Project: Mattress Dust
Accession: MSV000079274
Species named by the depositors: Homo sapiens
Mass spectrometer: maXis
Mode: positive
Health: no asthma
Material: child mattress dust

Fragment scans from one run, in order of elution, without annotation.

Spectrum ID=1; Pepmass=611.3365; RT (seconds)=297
peak;ProductMz;int
1;611.337;1000
2;609.665;330
3;609.329;295
4;133.085;189
5;569.312;186
6;144.076;127
7;177.112;108
8;481.256;88
9;493.264;87
10;166.090;80

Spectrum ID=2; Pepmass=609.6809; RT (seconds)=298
peak;ProductMz;int
1;133.086;1000
2;177.111;789
3;569.314;529
4;481.262;370
5;525.284;338
6;144.076;330
7;175.096;298
8;188.100;293
9;482.271;258
10;437.236;218

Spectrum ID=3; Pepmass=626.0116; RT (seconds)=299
peak;ProductMz;int
1;626.010;1000
2;624.008;285
3;133.085;235
4;624.338;227
5;177.111;175
6;613.340;144
7;569.310;142
8;525.285;110
9;144.079;101
10;166.092;83

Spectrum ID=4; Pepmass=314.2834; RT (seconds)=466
peak;ProductMz;int
1;314.284;1000
2;255.235;133
3;160.111;88
4;106.086;65
5;268.303;45

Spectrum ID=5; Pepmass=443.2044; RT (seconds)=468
peak;ProductMz;int
1;443.205;1000
2;142.938;245
3;363.255;61

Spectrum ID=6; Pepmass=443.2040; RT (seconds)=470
peak;ProductMz;int
1;443.204;1000
2;142.939;235
3;363.245;45

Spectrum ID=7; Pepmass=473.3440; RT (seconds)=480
peak;ProductMz;int
1;473.343;1000
2;181.052;63
3;213.930;55
4;117.961;47

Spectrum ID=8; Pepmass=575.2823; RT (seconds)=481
peak;ProductMz;int
1;575.283;1000
2;455.329;154
3;495.325;46
4;456.339;43
5;142.937;38

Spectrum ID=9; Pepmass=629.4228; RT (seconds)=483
peak;ProductMz;int
1;629.422;1000
2;177.111;56
3;549.308;52
4;551.304;51
5;626.386;50
6;133.088;44

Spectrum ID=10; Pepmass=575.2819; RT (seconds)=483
peak;ProductMz;int
1;575.282;1000
2;455.334;146
3;495.316;52

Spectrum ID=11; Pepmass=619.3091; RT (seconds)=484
peak;ProductMz;int
1;619.308;1000
2;499.361;90
3;500.354;25
4;539.359;17

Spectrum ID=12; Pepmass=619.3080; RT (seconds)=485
peak;ProductMz;int
1;619.310;1000
2;499.361;95
3;617.371;21
4;539.348;18
5;500.370;15

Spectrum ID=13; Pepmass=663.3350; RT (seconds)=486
peak;ProductMz;int
1;663.335;1000
2;543.384;61
3;661.396;24
4;544.391;20
5;562.399;14
6;561.391;11
7;563.399;10

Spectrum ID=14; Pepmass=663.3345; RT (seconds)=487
peak;ProductMz;int
1;663.335;1000
2;543.386;57
3;563.403;21
4;544.392;18
5;583.378;12
6;133.084;11
7;545.386;11
8;561.390;10

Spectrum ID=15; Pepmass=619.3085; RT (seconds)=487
peak;ProductMz;int
1;619.308;1000
2;499.362;126
3;133.088;64
4;617.376;59
5;500.364;34

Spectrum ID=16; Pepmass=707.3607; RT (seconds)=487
peak;ProductMz;int
1;707.360;1000
2;607.426;42
3;587.413;37
4;605.419;33
5;606.425;25

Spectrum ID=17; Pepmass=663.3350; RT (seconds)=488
peak;ProductMz;int
1;663.335;1000
2;543.382;39
3;561.402;28
4;133.084;27
5;563.401;22

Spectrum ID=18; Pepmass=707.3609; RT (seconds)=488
peak;ProductMz;int
1;707.361;1000
2;607.430;54
3;587.413;41
4;605.424;25
5;606.426;20
6;705.470;19

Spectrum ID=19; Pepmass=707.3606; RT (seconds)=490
peak;ProductMz;int
1;707.361;1000
2;587.406;45
3;607.436;40
4;605.424;33

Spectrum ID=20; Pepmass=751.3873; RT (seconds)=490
peak;ProductMz;int
1;751.384;1000
2;649.454;90
3;650.449;57
4;651.453;45

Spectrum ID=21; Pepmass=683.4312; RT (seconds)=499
peak;ProductMz;int
1;683.431;1000
2;247.209;37

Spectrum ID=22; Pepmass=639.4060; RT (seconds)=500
peak;ProductMz;int
1;639.407;1000
2;553.298;24

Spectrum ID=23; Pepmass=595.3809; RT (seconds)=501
peak;ProductMz;int
1;595.381;1000
2;509.271;20

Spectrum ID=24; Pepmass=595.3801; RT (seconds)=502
peak;ProductMz;int
1;595.380;1000
2;509.271;27

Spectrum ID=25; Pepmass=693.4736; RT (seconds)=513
peak;ProductMz;int
1;693.472;1000

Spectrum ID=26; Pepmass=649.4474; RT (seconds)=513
peak;ProductMz;int
1;649.449;1000
2;133.088;15

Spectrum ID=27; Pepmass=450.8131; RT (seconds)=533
peak;ProductMz;int
1;369.297;1000
2;370.301;193

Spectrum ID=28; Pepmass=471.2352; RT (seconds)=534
peak;ProductMz;int
1;471.235;1000
2;142.939;218
3;391.280;104

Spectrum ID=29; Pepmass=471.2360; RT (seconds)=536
peak;ProductMz;int
1;471.236;1000
2;142.938;103
3;391.269;52

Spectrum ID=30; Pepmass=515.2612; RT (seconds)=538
peak;ProductMz;int
1;515.262;1000
2;142.938;105
3;513.358;70
4;395.314;58
5;435.304;39
6;397.267;33
7;315.175;24
8;411.310;21
9;391.275;21
10;396.312;19

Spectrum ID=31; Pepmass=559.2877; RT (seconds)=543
peak;ProductMz;int
1;559.288;1000
2;439.338;118
3;440.340;46
4;142.940;34
5;479.328;33
6;480.324;30

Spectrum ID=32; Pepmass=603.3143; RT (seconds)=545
peak;ProductMz;int
1;603.313;1000
2;483.363;125
3;484.368;41
4;239.083;24
5;523.357;21
6;243.156;21

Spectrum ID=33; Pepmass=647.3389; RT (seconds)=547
peak;ProductMz;int
1;647.339;1000
2;527.378;149
3;528.391;39
4;309.282;39

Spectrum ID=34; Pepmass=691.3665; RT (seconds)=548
peak;ProductMz;int
1;691.365;1000
2;571.418;36

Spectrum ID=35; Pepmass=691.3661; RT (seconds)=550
peak;ProductMz;int
1;691.367;1000
2;571.423;51

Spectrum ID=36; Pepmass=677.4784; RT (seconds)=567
peak;ProductMz;int
1;677.478;1000
2;283.261;110

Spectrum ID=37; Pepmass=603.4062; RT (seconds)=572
peak;ProductMz;int
1;603.407;1000
2;545.400;85
3;600.888;71

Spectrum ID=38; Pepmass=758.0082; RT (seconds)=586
peak;ProductMz;int
1;133.086;1000
2;166.088;668
3;177.111;583
4;144.078;532
5;221.140;416
6;377.214;326
7;419.218;261
8;457.306;257
9;232.135;244

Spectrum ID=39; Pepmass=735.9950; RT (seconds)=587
peak;ProductMz;int
1;133.086;1000
2;144.077;595
3;177.113;583
4;221.135;382
5;188.104;381
6;166.091;338
7;377.215;337
8;333.187;305
9;421.242;284
10;254.144;194

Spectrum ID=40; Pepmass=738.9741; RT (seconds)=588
peak;ProductMz;int
1;738.974;1000
2;144.077;59
3;166.089;46
4;421.244;43
5;177.113;37
6;232.124;33
7;377.216;29
8;289.158;29
9;333.187;26
10;243.124;25

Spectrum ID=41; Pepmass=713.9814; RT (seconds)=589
peak;ProductMz;int
1;177.112;1000
2;133.085;765
3;144.075;554
4;166.090;417
5;333.191;317
6;210.115;282
7;188.101;267
8;701.392;244
9;265.167;219
10;377.214;198

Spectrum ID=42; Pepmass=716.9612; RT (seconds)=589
peak;ProductMz;int
1;716.963;1000
2;133.087;124
3;144.076;89
4;177.111;71
5;166.091;68
6;221.141;52
7;419.224;47
8;377.214;44
9;333.187;40
10;441.320;38

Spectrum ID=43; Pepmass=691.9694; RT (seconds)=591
peak;ProductMz;int
1;133.086;1000
2;177.112;964
3;144.077;752
4;166.088;609
5;377.216;461
6;188.103;429
7;657.366;327
8;333.189;299
9;232.129;282
10;463.248;261

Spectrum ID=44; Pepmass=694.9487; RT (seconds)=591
peak;ProductMz;int
1;694.951;1000
2;133.084;94
3;144.075;85
4;177.112;79
5;377.212;54
6;188.104;41
7;166.088;38
8;692.498;38
9;421.242;37
10;117.092;32

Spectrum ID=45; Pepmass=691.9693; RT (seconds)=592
peak;ProductMz;int
1;133.086;1000
2;177.114;949
3;144.077;762
4;166.087;476
5;377.213;360
6;333.191;301
7;188.100;289
8;289.162;271
9;221.134;252
10;175.094;201

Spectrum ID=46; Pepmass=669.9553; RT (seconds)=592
peak;ProductMz;int
1;133.088;1000
2;177.110;708
3;166.091;679
4;144.078;525
5;377.210;524
6;421.237;399
7;221.139;366
8;188.100;359
9;333.186;335
10;289.153;286

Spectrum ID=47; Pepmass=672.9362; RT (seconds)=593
peak;ProductMz;int
1;672.935;1000
2;166.090;87
3;177.113;69
4;133.085;60
5;333.189;60
6;144.076;53
7;377.218;45
8;221.137;37
9;210.115;29
10;421.242;28

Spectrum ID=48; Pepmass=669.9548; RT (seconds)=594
peak;ProductMz;int
1;177.112;1000
2;133.086;879
3;144.075;755
4;377.212;644
5;421.241;473
6;221.140;391
7;333.185;386
8;166.091;380
9;188.102;358
10;289.163;322

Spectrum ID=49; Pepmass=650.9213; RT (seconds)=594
peak;ProductMz;int
1;650.922;1000
2;648.467;101
3;647.473;97
4;133.086;64
5;333.192;61
6;166.089;60
7;177.112;46
8;144.075;45
9;210.114;36
10;178.119;36

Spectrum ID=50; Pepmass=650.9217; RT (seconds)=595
peak;ProductMz;int
1;650.922;1000
2;647.469;99
3;648.470;97
4;133.086;94
5;377.210;88
6;177.112;62
7;166.090;52
8;210.121;44
9;221.135;36
10;333.191;34

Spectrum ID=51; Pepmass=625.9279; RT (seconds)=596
peak;ProductMz;int
1;133.083;1000
2;177.112;840
3;166.090;716
4;144.079;684
5;188.102;588
6;333.187;529
7;377.210;361
8;289.162;345
9;427.298;321
10;155.099;304

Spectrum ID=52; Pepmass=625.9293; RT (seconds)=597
peak;ProductMz;int
1;133.087;1000
2;144.077;750
3;377.221;597
4;177.114;410
5;333.194;405
6;210.115;400
7;188.101;293
8;421.244;262
9;166.090;247
10;122.064;231

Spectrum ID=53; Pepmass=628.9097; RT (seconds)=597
peak;ProductMz;int
1;628.909;1000
2;177.112;95
3;188.101;63
4;144.076;53
5;166.090;45
6;289.156;45
7;333.189;41
8;283.262;39
9;133.085;38
10;471.337;31

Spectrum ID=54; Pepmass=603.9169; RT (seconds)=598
peak;ProductMz;int
1;144.076;1000
2;133.086;962
3;377.219;891
4;177.112;774
5;333.187;613
6;375.197;568
7;232.127;421
8;102.070;364
9;166.091;335
10;117.092;325

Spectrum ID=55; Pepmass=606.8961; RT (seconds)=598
peak;ProductMz;int
1;606.893;1000
2;604.449;287
3;603.439;151
4;133.088;116
5;333.186;91
6;177.113;67
7;377.218;55
8;375.193;50
9;378.229;49

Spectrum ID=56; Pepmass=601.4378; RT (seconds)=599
peak;ProductMz;int
1;133.085;1000
2;144.077;490
3;177.112;366
4;166.089;343
5;178.118;247
6;333.188;217
7;375.193;159
8;569.326;145
9;188.101;140
10;419.221;136

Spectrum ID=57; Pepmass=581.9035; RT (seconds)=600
peak;ProductMz;int
1;177.113;1000
2;144.076;787
3;133.086;671
4;283.261;554
5;333.184;477
6;166.090;415
7;221.136;334
8;421.245;329
9;102.066;231
10;124.078;227

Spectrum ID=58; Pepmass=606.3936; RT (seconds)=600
peak;ProductMz;int
1;603.442;1000
2;604.447;739
3;606.393;464
4;421.241;44
5;133.084;33

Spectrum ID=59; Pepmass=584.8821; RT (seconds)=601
peak;ProductMz;int
1;584.883;1000
2;133.084;126
3;177.112;105
4;144.078;99
5;333.183;76
6;485.344;58
7;283.262;58
8;284.266;50
9;377.219;43

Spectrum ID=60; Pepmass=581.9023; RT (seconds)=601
peak;ProductMz;int
1;133.086;1000
2;144.079;620
3;177.112;531
4;377.217;466
5;283.265;439
6;221.134;416
7;375.186;395
8;333.191;392
